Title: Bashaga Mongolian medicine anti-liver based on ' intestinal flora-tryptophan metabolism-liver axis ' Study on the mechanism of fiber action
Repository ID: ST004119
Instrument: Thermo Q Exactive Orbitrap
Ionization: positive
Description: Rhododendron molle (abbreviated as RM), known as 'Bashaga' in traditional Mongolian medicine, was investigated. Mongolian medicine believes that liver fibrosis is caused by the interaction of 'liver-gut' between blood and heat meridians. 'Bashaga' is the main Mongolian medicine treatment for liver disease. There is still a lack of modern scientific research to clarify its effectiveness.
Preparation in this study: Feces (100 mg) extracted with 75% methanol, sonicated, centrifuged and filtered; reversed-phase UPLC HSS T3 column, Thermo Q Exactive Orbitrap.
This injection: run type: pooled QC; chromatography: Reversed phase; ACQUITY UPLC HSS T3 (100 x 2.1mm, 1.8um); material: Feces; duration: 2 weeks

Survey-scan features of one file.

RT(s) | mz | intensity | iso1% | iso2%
571 | 108.0234 | 1.9e5 | - | -
571 | 572.3658 | 1.7e5 | - | -
571 | 111.9849 | 1.6e5 | - | -
573 | 391.3210 | 1.3e6 | 29 | -
573 | 353.2670 | 9.7e5 | - | -
573 | 358.2956 | 6.0e5 | - | -
573 | 495.3901 | 5.7e5 | - | -
573 | 775.4388 | 4.5e5 | - | -
573 | 336.3261 | 3.7e5 | - | -
573 | 228.2327 | 2.6e5 | - | -
573 | 863.5269 | 2.5e5 | - | -
573 | 368.4255 | 2.4e5 | - | -
573 | 462.2914 | 2.0e5 | - | -
573 | 256.3001 | 1.5e5 | - | -
575 | 425.3421 | 1.5e6 | 28 | -
575 | 614.4473 | 1.5e6 | - | -
575 | 517.3718 | 9.9e5 | 22 | -
575 | 393.3517 | 9.0e5 | - | -
575 | 412.3659 | 4.7e5 | - | -
575 | 417.3364 | 3.6e5 | - | -
578 | 569.3845 | 1.8e6 | - | -
578 | 441.2980 | 1.6e6 | 32 | -
578 | 473.3458 | 1.0e6 | - | -
578 | 426.2744 | 8.2e5 | - | -
578 | 419.3521 | 6.5e5 | - | -
578 | 451.3636 | 3.7e5 | - | -
578 | 435.3472 | 3.4e5 | - | -
578 | 493.2545 | 2.0e5 | - | -
580 | 281.2478 | 2.2e6 | - | -
580 | 206.1060 | 1.9e6 | - | -
580 | 265.2529 | 1.8e6 | - | -
580 | 570.4219 | 1.7e6 | - | -
580 | 437.3631 | 1.6e6 | 28 | -
580 | 384.2418 | 1.6e6 | - | -
580 | 429.3192 | 1.6e6 | - | -
580 | 319.2847 | 1.5e6 | - | -
580 | 341.2667 | 1.4e6 | - | -
580 | 385.2927 | 1.4e6 | - | -
580 | 363.3112 | 1.3e6 | - | -
580 | 118.0656 | 1.3e6 | - | -
580 | 175.1485 | 1.2e6 | - | -
580 | 161.1327 | 1.2e6 | - | -
580 | 163.1484 | 1.0e6 | - | -
580 | 123.1172 | 8.2e5 | - | -
580 | 437.3032 | 7.9e5 | - | -
580 | 165.1642 | 7.9e5 | - | -
580 | 380.3376 | 7.2e5 | - | -
580 | 739.5298 | 7.0e5 | - | -
580 | 389.3051 | 6.9e5 | - | -
580 | 137.1328 | 5.7e5 | - | -
580 | 109.1018 | 5.6e5 | - | -
580 | 401.3419 | 5.3e5 | - | -
580 | 174.9570 | 4.0e5 | - | -
580 | 413.3419 | 3.4e5 | - | -
580 | 453.2618 | 3.3e5 | - | -
580 | 282.2794 | 2.3e5 | - | -
582 | 322.2745 | 2.3e6 | - | -
582 | 303.2322 | 2.0e6 | - | -
582 | 379.2848 | 2.0e6 | 21 | -
582 | 419.3252 | 1.9e6 | - | -
582 | 246.1323 | 1.5e6 | - | -
582 | 188.0008 | 1.3e6 | - | -
582 | 481.3659 | 1.2e6 | - | -
582 | 455.3146 | 1.0e6 | 30 | -
582 | 205.1057 | 1.0e6 | - | -
582 | 461.2883 | 8.7e5 | 78 | -
582 | 397.3434 | 7.6e5 | - | -
582 | 371.2950 | 6.0e5 | - | -
582 | 415.3214 | 5.9e5 | - | -
582 | 121.1016 | 5.9e5 | - | -
582 | 411.2877 | 5.6e5 | - | -
582 | 520.3852 | 3.8e5 | - | -
582 | 511.1300 | 3.3e5 | - | -
582 | 445.2950 | 3.2e5 | - | -
582 | 435.2511 | 2.6e5 | - | -
582 | 446.3272 | 2.6e5 | - | -
582 | 475.2517 | 2.5e5 | - | -
582 | 589.4829 | 2.4e5 | - | -
582 | 531.3672 | 2.3e5 | - | -
582 | 528.3179 | 1.7e5 | - | -
584 | 417.2439 | 1.9e6 | 44 | -
584 | 512.5044 | 1.1e6 | - | -
584 | 200.2277 | 9.1e5 | - | -
584 | 531.3502 | 7.0e5 | - | -
584 | 395.2950 | 5.9e5 | - | -
584 | 629.4399 | 4.7e5 | - | -
584 | 130.1543 | 4.3e5 | - | -
584 | 855.4606 | 3.2e5 | - | -
584 | 499.3412 | 2.7e5 | - | -
586 | 421.3105 | 1.6e6 | 34 | -
586 | 269.2477 | 1.2e6 | - | -
586 | 205.1589 | 9.6e5 | - | -
586 | 439.3220 | 9.2e5 | - | -
586 | 215.1796 | 9.0e5 | - | -
586 | 135.1171 | 7.7e5 | - | -
586 | 459.3457 | 7.4e5 | - | -
586 | 145.1014 | 5.7e5 | - | -
586 | 501.3561 | 5.0e5 | - | -
586 | 425.3788 | 5.0e5 | - | -
586 | 285.2215 | 4.6e5 | - | -
586 | 833.4804 | 4.4e5 | 58 | -
586 | 221.1903 | 4.3e5 | - | -
586 | 630.4788 | 3.6e5 | - | -
586 | 255.2109 | 3.4e5 | - | -
586 | 151.1120 | 2.2e5 | - | -
588 | 457.3678 | 2.0e6 | 34 | -
588 | 313.2529 | 1.8e6 | - | -
588 | 207.1747 | 1.8e6 | - | -
588 | 203.1797 | 1.8e6 | - | -
588 | 425.3419 | 1.6e6 | - | -
588 | 631.4548 | 1.4e6 | 45 | -
588 | 403.3363 | 1.3e6 | - | -
588 | 201.1640 | 1.3e6 | - | -
588 | 189.1641 | 1.3e6 | - | -
588 | 195.1747 | 1.2e6 | - | -
588 | 441.3372 | 1.2e6 | 35 | -
588 | 337.1473 | 1.2e6 | - | -
588 | 273.2215 | 1.1e6 | - | -
588 | 177.1640 | 1.0e6 | - | -
588 | 149.1328 | 1.0e6 | - | -
588 | 357.2791 | 9.3e5 | - | -
588 | 231.1747 | 8.6e5 | - | -
588 | 485.3245 | 7.7e5 | - | -
588 | 259.2059 | 7.1e5 | - | -
588 | 187.1484 | 6.9e5 | - | -
588 | 173.1329 | 6.8e5 | - | -
588 | 147.1171 | 6.7e5 | - | -
588 | 133.1014 | 6.3e5 | - | -
588 | 193.1591 | 5.9e5 | - | -
588 | 119.0860 | 5.8e5 | - | -
588 | 559.3976 | 4.0e5 | - | -
588 | 261.2215 | 3.5e5 | - | -
588 | 131.0858 | 3.4e5 | - | -
588 | 499.3769 | 3.1e5 | - | -
588 | 519.4051 | 2.3e5 | - | -
588 | 611.4645 | 2.3e5 | - | -
590 | 440.2922 | 1.3e6 | - | -
590 | 663.4807 | 1.2e6 | 34 | -
590 | 487.3249 | 9.1e5 | - | -
590 | 495.3448 | 5.1e5 | - | -
590 | 326.2693 | 3.9e5 | - | -
590 | 395.3313 | 2.8e5 | - | -
590 | 557.3818 | 1.8e5 | - | -
592 | 443.2984 | 2.0e6 | - | -
592 | 633.4705 | 1.9e6 | - | -
592 | 226.6191 | 1.8e6 | - | -
592 | 267.2685 | 1.1e6 | - | -
592 | 423.2898 | 1.1e6 | - | -
592 | 471.3471 | 8.9e5 | - | -
592 | 285.2790 | 7.9e5 | - | -
592 | 179.1434 | 6.2e5 | - | -
592 | 297.2423 | 4.5e5 | - | -
592 | 295.2271 | 4.1e5 | - | -
592 | 693.5543 | 3.6e5 | - | -
592 | 659.4495 | 2.6e5 | - | -
592 | 102.0345 | 2.1e5 | - | -
592 | 607.4930 | 2.0e5 | - | -
592 | 589.4468 | 1.7e5 | - | -
595 | 427.3036 | 2.1e6 | - | -
595 | 385.3468 | 9.6e5 | - | -
595 | 165.0914 | 8.0e5 | - | -
595 | 374.3034 | 5.7e5 | - | -
595 | 352.3213 | 5.6e5 | - | -
595 | 324.2901 | 3.5e5 | - | -
595 | 340.2849 | 3.2e5 | - | -
595 | 165.1278 | 2.7e5 | - | -
595 | 587.3836 | 2.6e5 | - | -
595 | 716.4421 | 2.3e5 | - | -
595 | 377.2650 | 2.2e5 | - | -
595 | 465.8214 | 2.2e5 | - | -
597 | 291.2322 | 2.0e6 | - | -
597 | 177.1277 | 3.9e5 | - | -
597 | 325.9375 | 2.6e5 | - | -
597 | 470.2762 | 2.1e5 | - | -
597 | 130.1659 | 2.0e5 | - | -
597 | 498.2703 | 1.9e5 | - | -
597 | 213.9832 | 1.8e5 | - | -
597 | 355.2631 | 1.7e5 | - | -
599 | 399.2722 | 1.7e6 | - | -
599 | 455.3507 | 1.6e6 | - | -
599 | 602.4332 | 1.4e6 | - | -
599 | 423.3264 | 1.3e6 | - | -
599 | 367.1894 | 8.1e5 | - | -
599 | 465.3706 | 3.1e5 | - | -
599 | 504.3069 | 2.6e5 | - | -
601 | 446.2647 | 2.0e6 | 54 | -
601 | 464.2903 | 1.9e6 | 34 | -
601 | 497.3610 | 1.9e6 | - | -
601 | 443.3152 | 1.6e6 | - | -
601 | 415.3576 | 1.1e6 | 36 | -
601 | 441.3002 | 1.1e6 | - | -
601 | 479.2775 | 1.0e6 | - | -
601 | 504.3781 | 7.7e5 | - | -
601 | 425.3057 | 7.4e5 | - | -
601 | 191.1069 | 7.4e5 | - | -
601 | 384.3840 | 6.2e5 | - | -
601 | 490.3095 | 5.9e5 | 71 | -
601 | 199.1697 | 4.9e5 | - | -
601 | 393.2863 | 3.9e5 | - | -
601 | 205.1226 | 3.6e5 | - | -
601 | 167.1433 | 3.0e5 | - | -
601 | 412.2545 | 2.6e5 | - | -
601 | 529.3397 | 2.2e5 | - | -
601 | 153.1277 | 2.1e5 | - | -
601 | 345.7057 | 1.8e5 | - | -
603 | 350.2903 | 1.8e6 | - | -
603 | 294.2795 | 1.5e6 | 25 | -
603 | 355.2458 | 1.5e6 | - | -
603 | 284.9111 | 1.0e6 | - | -
603 | 333.2635 | 8.0e5 | - | -
603 | 411.3264 | 5.5e5 | - | -
603 | 130.1543 | 5.2e5 | - | -
603 | 342.3007 | 4.9e5 | - | -
603 | 891.5216 | 4.6e5 | - | -
603 | 282.9106 | 4.0e5 | - | -
603 | 200.2529 | 4.0e5 | - | -
603 | 510.3927 | 3.6e5 | - | -
603 | 328.9155 | 3.6e5 | - | -
603 | 311.2946 | 3.5e5 | - | -
603 | 543.3521 | 2.1e5 | - | -
603 | 354.1914 | 1.8e5 | - | -
603 | 330.3003 | 1.7e5 | - | -
603 | 612.3228 | 1.7e5 | - | -
603 | 185.9838 | 1.6e5 | - | -
605 | 380.3161 | 5.8e5 | - | -
607 | 409.3469 | 2.1e6 | 31 | -
607 | 427.3577 | 1.8e6 | 35 | -
607 | 451.3186 | 1.4e6 | 27 | 28
607 | 101.5093 | 3.2e5 | - | -
607 | 134.5301 | 2.6e5 | - | -
607 | 463.8447 | 2.3e5 | - | -
610 | 425.3419 | 2.2e6 | - | -
610 | 336.2899 | 2.2e6 | - | -
610 | 443.3522 | 1.3e6 | - | -
610 | 470.3371 | 1.0e6 | - | -
610 | 485.3244 | 8.7e5 | - | -
610 | 429.3368 | 8.1e5 | - | -
610 | 431.3525 | 5.4e5 | - | -
610 | 132.0324 | 3.3e5 | - | -
610 | 109.5158 | 2.9e5 | - | -
610 | 670.3644 | 2.4e5 | - | -
610 | 483.3088 | 2.3e5 | - | -
612 | 143.9811 | 2.0e6 | - | -
612 | 440.2902 | 1.9e6 | - | -
612 | 397.3472 | 7.6e5 | - | -
612 | 142.9838 | 6.7e5 | - | -
612 | 303.2321 | 6.6e5 | - | -
612 | 572.3960 | 5.5e5 | - | -
612 | 286.9066 | 5.1e5 | - | -
612 | 517.2910 | 5.0e5 | - | -
612 | 111.0249 | 3.7e5 | - | -
612 | 445.3680 | 3.5e5 | - | -
612 | 130.5220 | 2.9e5 | - | -
612 | 507.3694 | 2.3e5 | - | -
612 | 397.3103 | 2.3e5 | - | -
612 | 326.3783 | 2.2e5 | - | -
614 | 469.3296 | 8.2e5 | - | -
614 | 108.5181 | 6.0e5 | - | -
614 | 602.4327 | 5.2e5 | - | -
614 | 133.0333 | 5.0e5 | - | -
614 | 117.9600 | 4.6e5 | - | -
614 | 171.9932 | 3.7e5 | - | -
614 | 120.0154 | 3.5e5 | - | -
614 | 100.0121 | 2.5e5 | - | -
616 | 122.0968 | 1.2e6 | - | -
616 | 600.4171 | 8.3e5 | - | -
616 | 378.3346 | 7.6e5 | - | -
616 | 415.3213 | 6.2e5 | - | -
616 | 389.2484 | 2.9e5 | - | -
616 | 243.0026 | 2.8e5 | - | -
616 | 157.9887 | 2.6e5 | - | -
616 | 200.2210 | 2.5e5 | - | -
616 | 204.0206 | 1.7e5 | - | -
618 | 120.0259 | 2.2e6 | - | -
618 | 331.2845 | 1.9e6 | - | -
618 | 111.5195 | 1.7e6 | - | -
618 | 100.5106 | 1.7e6 | - | -
618 | 239.2371 | 1.6e6 | - | -
618 | 114.0170 | 1.1e6 | - | -
618 | 115.9645 | 1.0e6 | - | -
618 | 191.1069 | 9.9e5 | - | -
618 | 188.0008 | 6.5e5 | - | -
618 | 425.3051 | 5.0e5 | - | -
618 | 497.3247 | 4.6e5 | - | -
618 | 738.5494 | 4.6e5 | - | -
618 | 716.5677 | 4.4e5 | 63 | -
618 | 100.9572 | 4.2e5 | - | -
618 | 195.9939 | 3.8e5 | - | -
618 | 198.0175 | 3.8e5 | - | -
618 | 108.0234 | 3.6e5 | - | -
618 | 457.3304 | 3.4e5 | - | -
618 | 354.9321 | 3.1e5 | - | -
618 | 112.9672 | 2.7e5 | - | -
618 | 160.9839 | 2.4e5 | - | -
618 | 121.0653 | 2.4e5 | - | -
620 | 112.5201 | 2.0e6 | - | -
620 | 158.9864 | 1.6e6 | - | -
620 | 723.3886 | 1.5e6 | - | -
620 | 132.0354 | 1.4e6 | - | -
620 | 721.3872 | 1.4e6 | - | -
620 | 177.1276 | 1.3e6 | - | -
620 | 112.5185 | 1.1e6 | - | -
620 | 153.9936 | 1.1e6 | - | -
620 | 306.2794 | 8.4e5 | - | -
620 | 463.2824 | 8.0e5 | - | -
620 | 133.5303 | 7.9e5 | - | -
620 | 365.3206 | 7.5e5 | - | -
620 | 203.1797 | 7.3e5 | - | -
620 | 165.9911 | 7.3e5 | - | -
620 | 155.9908 | 7.2e5 | - | -
620 | 177.1640 | 6.5e5 | - | -
620 | 175.1484 | 6.5e5 | - | -
620 | 235.1327 | 6.3e5 | - | -
620 | 140.9857 | 6.1e5 | - | -
620 | 399.3259 | 5.9e5 | - | -
620 | 142.9838 | 5.8e5 | - | -
620 | 201.1638 | 5.0e5 | - | -
620 | 166.9910 | 4.5e5 | - | -
620 | 167.9822 | 3.7e5 | - | -
620 | 191.1797 | 3.7e5 | - | -
620 | 167.9864 | 3.6e5 | - | -
620 | 100.0145 | 3.4e5 | - | -
620 | 147.1171 | 3.4e5 | - | -
620 | 257.2264 | 3.1e5 | - | -
620 | 122.0717 | 2.7e5 | - | -
622 | 333.2402 | 2.3e6 | 20 | -
622 | 475.2859 | 1.8e6 | 41 | -
622 | 340.3213 | 1.5e6 | - | -
622 | 540.5358 | 1.3e6 | 38 | -
622 | 314.3055 | 1.3e6 | - | -
622 | 141.9588 | 9.5e5 | - | -
622 | 140.9958 | 9.4e5 | - | -
622 | 130.5335 | 7.7e5 | - | -
622 | 599.4649 | 6.5e5 | - | -
622 | 201.2354 | 6.4e5 | - | -
622 | 663.4226 | 5.5e5 | - | -
622 | 185.9892 | 3.6e5 | - | -
625 | 391.3210 | 1.8e6 | - | -
625 | 361.1674 | 1.7e6 | - | -
625 | 200.2276 | 1.6e6 | - | -
625 | 476.2899 | 1.5e6 | - | -
625 | 200.2501 | 6.3e5 | - | -
625 | 630.4786 | 5.7e5 | - | -
625 | 161.1326 | 5.5e5 | - | -
625 | 635.4850 | 4.2e5 | - | -
625 | 440.3606 | 3.2e5 | - | -
625 | 949.5637 | 2.7e5 | - | -
625 | 287.2371 | 2.7e5 | - | -
625 | 131.9745 | 2.1e5 | - | -
627 | 394.3318 | 2.3e6 | 31 | -
627 | 381.2050 | 1.6e6 | - | -
627 | 654.3316 | 1.6e6 | - | -
627 | 312.6768 | 1.4e6 | - | -
627 | 123.0794 | 1.2e6 | - | -
627 | 439.3195 | 1.2e6 | - | -
627 | 457.3507 | 1.2e6 | - | -
627 | 185.0078 | 5.2e5 | - | -
627 | 137.9876 | 4.3e5 | - | -
627 | 498.3279 | 4.2e5 | - | -
627 | 143.9591 | 3.6e5 | - | -
627 | 559.3976 | 3.5e5 | - | -
627 | 211.0107 | 3.1e5 | - | -
629 | 196.0171 | 2.1e6 | - | -
629 | 152.9951 | 1.5e6 | - | -
629 | 179.9857 | 1.2e6 | - | -
629 | 121.0237 | 1.2e6 | - | -
629 | 189.1640 | 1.0e6 | - | -
629 | 153.0112 | 9.3e5 | - | -
629 | 111.9848 | 5.5e5 | - | -
629 | 130.9667 | 4.5e5 | - | -
629 | 203.0219 | 3.2e5 | - | -
631 | 455.3501 | 2.3e6 | - | -
631 | 223.9886 | 2.0e6 | - | -
631 | 495.3449 | 1.9e6 | - | -
631 | 565.4113 | 1.6e6 | - | -
631 | 128.9510 | 9.4e5 | - | -
631 | 221.0122 | 6.9e5 | - | -
631 | 587.4266 | 6.5e5 | - | -
631 | 178.9910 | 6.4e5 | - | -
631 | 471.3456 | 6.0e5 | - | -
631 | 193.1589 | 5.9e5 | - | -
631 | 145.9808 | 5.2e5 | - | -
631 | 109.5245 | 4.5e5 | - | -
631 | 627.4231 | 4.2e5 | - | -
631 | 415.3572 | 3.9e5 | - | -
631 | 445.2776 | 3.9e5 | - | -
631 | 409.3463 | 3.8e5 | - | -
631 | 111.9688 | 3.4e5 | - | -
631 | 589.4458 | 3.1e5 | - | -
631 | 716.4421 | 2.5e5 | - | -
631 | 288.2172 | 2.3e5 | - | -
631 | 603.3651 | 2.2e5 | - | -
631 | 248.1496 | 1.8e5 | - | -
633 | 138.9955 | 2.2e6 | - | -
633 | 543.3980 | 2.0e6 | 47 | -
633 | 613.4442 | 1.9e6 | - | -
633 | 455.3140 | 1.6e6 | - | -
633 | 629.4753 | 1.6e6 | - | -
633 | 631.4550 | 1.4e6 | 40 | -
633 | 226.0123 | 1.2e6 | - | -
